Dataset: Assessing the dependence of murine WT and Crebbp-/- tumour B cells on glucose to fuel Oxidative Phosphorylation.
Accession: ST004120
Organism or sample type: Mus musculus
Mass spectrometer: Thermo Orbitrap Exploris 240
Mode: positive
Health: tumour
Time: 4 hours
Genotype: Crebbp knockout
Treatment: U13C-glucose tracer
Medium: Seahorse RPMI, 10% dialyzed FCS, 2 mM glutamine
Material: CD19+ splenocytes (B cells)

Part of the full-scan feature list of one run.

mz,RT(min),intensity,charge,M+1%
205.129,4.69,7.3e4,-,-
172.206,4.69,6.7e4,-,-
237.099,4.69,5.6e4,-,-
147.092,4.71,9.5e5,-,-
370.234,4.71,2.2e5,-,-
103.050,4.71,2.0e5,-,-
215.094,4.71,1.4e5,-,-
343.173,4.71,1.3e5,-,-
368.194,4.71,9.6e4,-,-
225.148,4.71,6.0e4,-,-
366.187,4.71,5.5e4,-,-
444.270,4.71,5.1e4,-,-
371.204,4.73,2.6e5,1,32
235.165,4.73,1.2e5,-,-
242.223,4.73,8.1e4,-,-
164.092,4.73,6.8e4,-,-
263.095,4.73,6.4e4,-,-
150.128,4.74,4.8e5,-,-
262.091,4.74,2.0e5,-,-
515.316,4.74,1.1e5,-,-
257.136,4.74,1.0e5,-,-
371.218,4.74,6.7e4,-,-
132.099,4.74,6.6e4,-,-
133.099,4.74,5.3e4,-,-
150.058,4.76,4.7e5,-,-
259.081,4.76,8.8e4,-,-
103.087,4.77,9.6e5,-,-
194.085,4.77,8.6e5,-,-
240.109,4.77,1.4e5,-,-
283.227,4.77,7.2e4,-,-
278.065,4.77,6.4e4,-,-
98.071,4.79,4.2e5,-,-
212.090,4.79,2.9e5,-,-
101.071,4.79,1.9e5,-,-
238.092,4.79,5.3e4,-,-
212.089,4.80,3.4e5,-,-
95.061,4.82,8.6e5,-,-
242.158,4.83,5.3e4,-,-
117.139,4.85,1.0e5,-,-
194.085,4.90,8.1e5,-,-
98.071,4.91,4.1e5,-,-
124.087,4.91,1.2e5,-,-
167.107,4.93,5.2e4,-,-
104.053,4.94,1.8e5,-,-
361.146,4.94,1.6e5,-,-
95.061,4.96,1.0e6,-,-
85.076,4.96,4.4e5,-,-
103.087,4.96,4.1e5,-,-
133.032,4.96,3.9e5,-,-
532.269,4.97,7.4e4,-,-
203.085,4.97,6.1e4,-,-
248.158,4.99,5.4e4,-,-
308.197,5.01,6.3e4,-,-
95.061,5.02,9.6e5,-,-
213.101,5.02,1.1e5,-,-
172.097,5.02,5.1e4,-,-
85.076,5.05,7.5e5,-,-
103.087,5.05,7.1e5,-,-
212.089,5.05,2.7e5,-,-
186.124,5.07,4.4e5,-,-
123.055,5.07,1.1e5,-,-
279.159,5.07,7.0e4,-,-
248.142,5.07,6.6e4,-,-
98.071,5.08,3.7e5,-,-
176.128,5.08,1.6e5,-,-
101.071,5.08,1.4e5,-,-
124.087,5.08,1.4e5,-,-
140.082,5.08,5.4e4,-,-
212.098,5.10,7.7e5,-,-
188.071,5.12,1.1e6,-,-
406.203,5.12,5.8e4,-,-
527.157,5.12,5.7e4,-,-
95.061,5.15,9.6e5,-,-
103.087,5.16,9.5e5,-,-
124.087,5.16,4.5e5,-,-
101.071,5.16,1.7e5,-,-
87.055,5.16,7.9e4,-,-
190.107,5.19,4.2e5,-,-
138.055,5.19,2.1e5,-,-
416.185,5.21,3.9e5,1,22
176.092,5.21,9.1e4,-,-
139.050,5.22,2.5e5,-,-
159.092,5.22,8.3e4,-,-
294.134,5.22,5.2e4,-,-
194.102,5.24,1.3e5,-,-
212.089,5.26,3.1e5,-,-
194.085,5.27,9.6e5,-,-
190.107,5.27,4.6e5,-,-
434.039,5.27,1.4e5,-,-
212.138,5.27,5.8e4,-,-
194.118,5.32,1.0e6,-,-
166.086,5.35,2.5e5,-,-
95.061,5.37,1.0e6,-,-
212.090,5.37,2.8e5,-,-
194.118,5.40,1.0e6,-,-
186.124,5.40,4.4e5,-,-
275.160,5.40,5.5e4,-,-
190.107,5.41,4.5e5,-,-
550.709,5.41,7.4e4,2,61
383.205,5.43,9.7e4,-,-
